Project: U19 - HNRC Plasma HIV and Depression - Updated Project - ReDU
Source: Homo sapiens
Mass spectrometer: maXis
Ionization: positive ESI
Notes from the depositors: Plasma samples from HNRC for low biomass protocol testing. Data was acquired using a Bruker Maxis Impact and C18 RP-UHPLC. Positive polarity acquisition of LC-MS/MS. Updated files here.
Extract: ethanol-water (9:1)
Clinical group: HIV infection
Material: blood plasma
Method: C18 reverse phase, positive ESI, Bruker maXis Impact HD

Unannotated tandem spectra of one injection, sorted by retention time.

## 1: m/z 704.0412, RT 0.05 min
m/z 602.0208; 12 / 622.0307; 12 / 644.0119; 100 / 645.0103; 16 / 646.0185; 5 / 685.9763; 7

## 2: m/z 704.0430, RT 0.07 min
m/z 84.0793; 7 / 86.0969; 4 / 602.0273; 23 / 622.0253; 7 / 644.0103; 100 / 645.0099; 12

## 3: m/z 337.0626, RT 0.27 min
m/z 117.9879; 3 / 132.0036; 68 / 134.0164; 7 / 138.0531; 9 / 145.9799; 4 / 146.0191; 30 / 160.0349; 10 / 164.0300; 7 / 169.0384; 4 / 174.0184; 4 / 175.0459; 22 / 177.0629; 4 / 178.0092; 33 / 182.0414; 7 / 189.0632; 5 / 190.0085; 4 / 203.0502; 3 / 203.0768; 35 / 204.0244; 73 / 205.0328; 6 / 217.0542; 12 / 219.0193; 3 / 221.0178; 5 / 221.0503; 7 / 221.0867; 9 / 231.0599; 5 / 233.0519; 21 / 235.0683; 7 / 247.0658; 10 / 261.0174; 3 / 261.0486; 13 / 279.0574; 67 / 280.0609; 6 / 289.0591; 6 / 317.0571; 5 / 337.0628; 100

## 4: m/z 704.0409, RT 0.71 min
m/z 602.0305; 12 / 644.0098; 100 / 645.0139; 21 / 685.9775; 5

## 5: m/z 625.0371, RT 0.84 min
m/z 393.9708; 2 / 455.9878; 2 / 475.9953; 3 / 477.9893; 5 / 540.0062; 12 / 558.0173; 4 / 622.0287; 100 / 623.0321; 18

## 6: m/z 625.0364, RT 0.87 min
m/z 393.9726; 3 / 455.9884; 3 / 475.9930; 2 / 477.9892; 4 / 540.0069; 12 / 558.0165; 4 / 622.0291; 100 / 623.0317; 19

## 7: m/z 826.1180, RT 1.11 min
m/z 146.0583; 3 / 188.0710; 30 / 189.0749; 4 / 205.0975; 16 / 622.0289; 100 / 623.0336; 13 / 624.0299; 3

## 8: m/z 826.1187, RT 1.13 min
m/z 188.0712; 26 / 189.0737; 5 / 205.0979; 10 / 206.0995; 2 / 622.0289; 100 / 623.0329; 17 / 624.0339; 2

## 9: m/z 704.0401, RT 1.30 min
m/z 84.0805; 6 / 602.0172; 14 / 622.0263; 11 / 644.0099; 100 / 645.0101; 15 / 646.0179; 11 / 685.9729; 6

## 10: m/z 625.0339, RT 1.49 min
m/z 393.9722; 3 / 455.9879; 2 / 475.9949; 2 / 477.9894; 5 / 540.0066; 11 / 558.0165; 4 / 622.0289; 100 / 623.0316; 19

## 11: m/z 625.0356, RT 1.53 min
m/z 393.9712; 2 / 455.9869; 2 / 475.9943; 2 / 477.9912; 4 / 540.0070; 11 / 558.0171; 4 / 622.0289; 100 / 623.0319; 20

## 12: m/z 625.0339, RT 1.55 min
m/z 393.9721; 3 / 413.9776; 2 / 455.9881; 2 / 475.9941; 3 / 477.9906; 5 / 540.0070; 12 / 558.0169; 4 / 622.0287; 100 / 623.0319; 18

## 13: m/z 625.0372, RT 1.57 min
m/z 393.9714; 2 / 455.9877; 2 / 475.9936; 3 / 477.9897; 5 / 540.0065; 12 / 558.0178; 4 / 622.0285; 100 / 623.0315; 19

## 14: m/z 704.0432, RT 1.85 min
m/z 602.0225; 20 / 622.0433; 5 / 644.0106; 100 / 645.0115; 26

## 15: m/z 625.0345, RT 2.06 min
m/z 393.9718; 3 / 455.9880; 2 / 475.9932; 3 / 477.9901; 5 / 540.0065; 12 / 558.0161; 4 / 622.0287; 100 / 623.0314; 19

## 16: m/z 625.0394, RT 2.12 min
m/z 455.9883; 2 / 475.9948; 2 / 477.9891; 4 / 540.0062; 12 / 558.0172; 3 / 622.0284; 100 / 623.0317; 19

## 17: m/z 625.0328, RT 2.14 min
m/z 393.9718; 2 / 455.9886; 2 / 475.9949; 3 / 477.9899; 5 / 540.0067; 12 / 558.0153; 4 / 622.0286; 100 / 623.0317; 20

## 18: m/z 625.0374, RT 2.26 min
m/z 393.9712; 3 / 455.9893; 2 / 475.9951; 3 / 477.9900; 4 / 540.0066; 12 / 558.0183; 4 / 622.0291; 100 / 623.0323; 19

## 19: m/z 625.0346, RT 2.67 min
m/z 393.9713; 2 / 455.9880; 2 / 475.9955; 3 / 477.9903; 5 / 540.0063; 11 / 558.0170; 4 / 622.0289; 100 / 623.0320; 19

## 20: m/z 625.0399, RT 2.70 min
m/z 393.9714; 2 / 455.9880; 2 / 475.9958; 2 / 477.9904; 4 / 540.0070; 12 / 558.0172; 4 / 622.0292; 100 / 623.0319; 20

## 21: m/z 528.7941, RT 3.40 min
m/z 70.0638; 13 / 86.0972; 8 / 112.0883; 5 / 126.1252; 4 / 143.1178; 5 / 169.1336; 4 / 175.1221; 16 / 187.1446; 96 / 188.1466; 15 / 199.1074; 5 / 215.1114; 6 / 215.1408; 9 / 226.1254; 6 / 227.1040; 10 / 232.1402; 8 / 251.1658; 17 / 328.2021; 6 / 330.1672; 8 / 334.1955; 4 / 341.1701; 4 / 345.2263; 7 / 346.2324; 8 / 355.2025; 4 / 355.7037; 18 / 356.2000; 10 / 364.2139; 100 / 364.7186; 46 / 365.2142; 13 / 366.1788; 6 / 383.2077; 9 / 413.2114; 7 / 467.2738; 5 / 484.2924; 5 / 506.7778; 6 / 520.2818; 6 / 528.7916; 83

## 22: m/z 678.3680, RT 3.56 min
m/z 86.0951; 7 / 128.1068; 5 / 129.1041; 3 / 158.0941; 8 / 173.1293; 100 / 174.1323; 16 / 175.1193; 14 / 201.1235; 35 / 202.1263; 6 / 240.1358; 9 / 244.1322; 3 / 257.1260; 6 / 258.1459; 20 / 259.1507; 4 / 304.1626; 5 / 309.1535; 4 / 327.1692; 11 / 329.1807; 7 / 339.2063; 5 / 341.1854; 3 / 345.1746; 9 / 412.2162; 3 / 412.2547; 5 / 415.1985; 4 / 432.2215; 6 / 440.2518; 4 / 458.2599; 5 / 493.2810; 4 / 511.2877; 6 / 578.3029; 3 / 622.0282; 5 / 625.3247; 6 / 642.3581; 43 / 643.3628; 15 / 644.3600; 5 / 678.3688; 5

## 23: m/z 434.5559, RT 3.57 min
m/z 86.0951; 89 / 89.0598; 38 / 110.0716; 32 / 136.0749; 79 / 158.0906; 57 / 175.1200; 59 / 177.1101; 40 / 239.1163; 100 / 261.1317; 49 / 287.1503; 92 / 288.2035; 71 / 304.1735; 74 / 350.1849; 49 / 352.2004; 80 / 423.2390; 36 / 424.2353; 43

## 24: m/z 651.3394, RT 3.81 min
m/z 70.0671; 7 / 119.0543; 4 / 127.0484; 4 / 136.0753; 33 / 137.0780; 4 / 145.0608; 5 / 165.0555; 11 / 182.0816; 34 / 183.0868; 6 / 184.0877; 4 / 193.0982; 19 / 194.0999; 4 / 202.0846; 7 / 239.1039; 30 / 240.1095; 6 / 241.1064; 4 / 259.0997; 6 / 286.1472; 5 / 296.1212; 8 / 353.1456; 9 / 402.2177; 5 / 402.8917; 3 / 415.1992; 7 / 434.9093; 4 / 440.1755; 6 / 467.2495; 5 / 470.2540; 6 / 486.2325; 4 / 510.2631; 4 / 518.7874; 5 / 540.3005; 19 / 540.8083; 9 / 554.2990; 100 / 554.7985; 61 / 555.3027; 21 / 642.8385; 5

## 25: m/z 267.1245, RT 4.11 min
m/z 107.0614; 6 / 131.0597; 3 / 144.0701; 5 / 147.0939; 2 / 149.0947; 3 / 160.0634; 4 / 161.0714; 10 / 182.0727; 2 / 184.0811; 3 / 185.0607; 2 / 197.0483; 3 / 197.0871; 7 / 198.0873; 10 / 211.0716; 3 / 212.1097; 3 / 223.1155; 3 / 225.0769; 4 / 226.0854; 82 / 227.0620; 6 / 227.0914; 41 / 228.0975; 4 / 237.0770; 4 / 239.0919; 3 / 239.1267; 5 / 240.1172; 2 / 245.0680; 3 / 249.1103; 5 / 251.0938; 6 / 252.1020; 6 / 267.1250; 100

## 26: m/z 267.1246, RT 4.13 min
m/z 107.0599; 12 / 108.0686; 5 / 161.0730; 5 / 184.0864; 14 / 198.0905; 13 / 199.0949; 8 / 210.0801; 6 / 224.1040; 9 / 225.0826; 6 / 226.0849; 70 / 227.0938; 43 / 228.0938; 6 / 238.0888; 8 / 239.1319; 9 / 245.0705; 8 / 250.1027; 6 / 251.0974; 9 / 267.1247; 100

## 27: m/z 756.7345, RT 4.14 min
m/z 155.0836; 10 / 173.1289; 29 / 183.1548; 5 / 201.1253; 21 / 229.1213; 16 / 263.1024; 5 / 269.1274; 16 / 270.1082; 18 / 280.1303; 5 / 287.1422; 7 / 328.1903; 5 / 337.1548; 11 / 345.1790; 5 / 389.1843; 8 / 417.1758; 8 / 434.2039; 100 / 435.2072; 8 / 458.2666; 5

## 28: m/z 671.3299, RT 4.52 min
m/z 70.0636; 14 / 86.0954; 41 / 110.0704; 64 / 111.0728; 10 / 127.0862; 24 / 143.1174; 19 / 155.0819; 52 / 213.0901; 15 / 225.1234; 26 / 235.1230; 11 / 252.1373; 14 / 254.1502; 12 / 263.1404; 100 / 264.1416; 17 / 310.1397; 31 / 312.1557; 14 / 367.2339; 29 / 368.2355; 10 / 372.1692; 10 / 379.6747; 14 / 381.2155; 11 / 395.2279; 12 / 409.2119; 12 / 415.1960; 12 / 418.2066; 22 / 438.2326; 11 / 464.2123; 22 / 465.2198; 10 / 488.5656; 10 / 492.2238; 16 / 539.5880; 10 / 540.2604; 9 / 552.2559; 9 / 577.2751; 9 / 621.2887; 10 / 655.2938; 13

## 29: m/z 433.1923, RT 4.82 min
m/z 144.1013; 14 / 167.0751; 11 / 184.0774; 17 / 199.0626; 6 / 213.0628; 19 / 214.0692; 5 / 215.0415; 42 / 216.0474; 7 / 217.0373; 5 / 230.0646; 100 / 231.0705; 15 / 232.0573; 5 / 262.0992; 5 / 401.1570; 4

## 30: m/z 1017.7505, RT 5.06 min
m/z 110.0720; 6 / 115.0480; 11 / 120.0798; 5 / 130.0665; 8 / 156.0753; 8 / 187.0876; 16 / 197.1312; 8 / 211.1451; 10 / 240.1322; 7 / 246.1260; 61 / 247.1271; 9 / 249.1252; 8 / 270.1226; 9 / 271.1377; 5 / 274.1188; 100 / 275.1240; 18 / 277.1196; 21 / 304.1283; 7 / 383.1827; 13 / 383.6786; 7 / 385.1443; 7 / 418.7053; 8 / 421.1905; 33 / 422.1897; 12 / 522.2319; 5 / 550.2313; 17 / 551.2322; 13 / 569.2324; 72 / 570.2303; 24 / 765.3552; 51 / 766.3518; 22 / 836.3876; 17 / 837.3774; 6 / 907.4218; 9 / 908.4410; 5 / 995.4628; 5

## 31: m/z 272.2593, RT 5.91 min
m/z 86.0600; 8 / 93.0709; 3 / 100.0742; 11 / 101.0754; 4 / 107.0874; 3 / 254.2495; 100 / 255.2507; 15 / 256.2592; 8 / 272.2609; 16

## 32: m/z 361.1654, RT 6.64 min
m/z 70.9955; 2 / 91.0543; 3 / 98.0057; 64 / 99.0089; 3 / 105.0689; 2 / 117.0705; 4 / 120.0813; 4 / 129.0682; 5 / 130.0742; 2 / 132.0828; 2 / 138.0390; 10 / 140.0529; 100 / 141.0541; 8 / 142.0499; 7 / 146.1004; 3 / 158.0954; 2 / 160.1041; 2 / 169.0777; 3 / 171.0950; 19 / 172.1007; 2 / 197.0743; 30 / 198.0776; 3 / 250.1594; 21 / 251.1635; 2 / 268.1518; 4 / 268.1680; 5 / 269.1735; 2 / 347.1583; 3

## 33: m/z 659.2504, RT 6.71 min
m/z 343.1992; 10 / 361.2715; 6 / 423.1797; 5 / 477.1462; 5 / 479.1437; 6 / 479.1909; 54 / 480.1908; 17 / 497.1949; 100 / 498.1964; 16 / 499.2119; 5

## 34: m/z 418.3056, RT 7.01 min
m/z 90.0540; 14 / 114.0679; 3 / 115.0504; 2 / 132.0766; 100 / 133.0801; 6 / 418.3051; 10

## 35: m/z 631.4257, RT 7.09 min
m/z 317.1795; 34 / 318.1808; 7 / 335.1911; 100 / 336.1936; 18 / 353.2007; 74 / 354.2067; 13 / 355.2126; 2 / 371.2136; 3 / 595.4069; 5 / 596.4007; 3

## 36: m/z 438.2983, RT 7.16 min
m/z 98.9852; 4 / 147.1185; 3 / 149.0967; 3 / 155.0116; 7 / 266.2859; 100 / 267.2879; 17 / 268.2878; 3 / 284.2953; 27 / 335.1861; 3 / 359.1862; 5 / 364.2599; 6 / 365.2698; 3 / 420.2837; 5 / 438.2983; 6

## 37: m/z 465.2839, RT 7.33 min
m/z 95.0882; 6 / 147.1149; 7 / 159.1148; 7 / 171.1186; 6 / 173.1332; 6 / 185.1431; 6 / 213.1631; 6 / 269.2253; 8 / 285.2177; 5 / 287.2380; 14 / 292.2993; 39 / 293.3036; 15 / 310.3100; 17 / 311.3134; 6 / 341.1716; 6 / 359.1906; 5 / 446.3112; 6 / 447.3024; 7 / 465.2817; 100

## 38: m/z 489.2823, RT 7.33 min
m/z 171.1200; 5 / 293.2271; 6 / 341.1768; 10 / 359.1856; 9 / 360.1894; 7 / 443.2487; 4 / 489.2812; 100

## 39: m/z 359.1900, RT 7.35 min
m/z 71.9503; 4 / 102.9691; 4 / 121.1021; 5 / 135.1196; 6 / 151.0126; 4 / 189.0233; 4 / 191.0361; 5 / 209.0486; 9 / 209.0856; 4 / 210.0587; 4 / 215.0568; 4 / 227.0578; 5 / 265.0746; 4 / 341.1806; 100 / 342.1850; 23 / 343.1942; 7 / 359.1899; 49

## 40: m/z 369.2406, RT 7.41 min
m/z 91.0528; 50 / 107.0802; 47 / 131.0855; 63 / 171.1181; 51 / 324.3270; 65 / 367.1862; 51 / 367.2209; 100 / 369.2397; 39
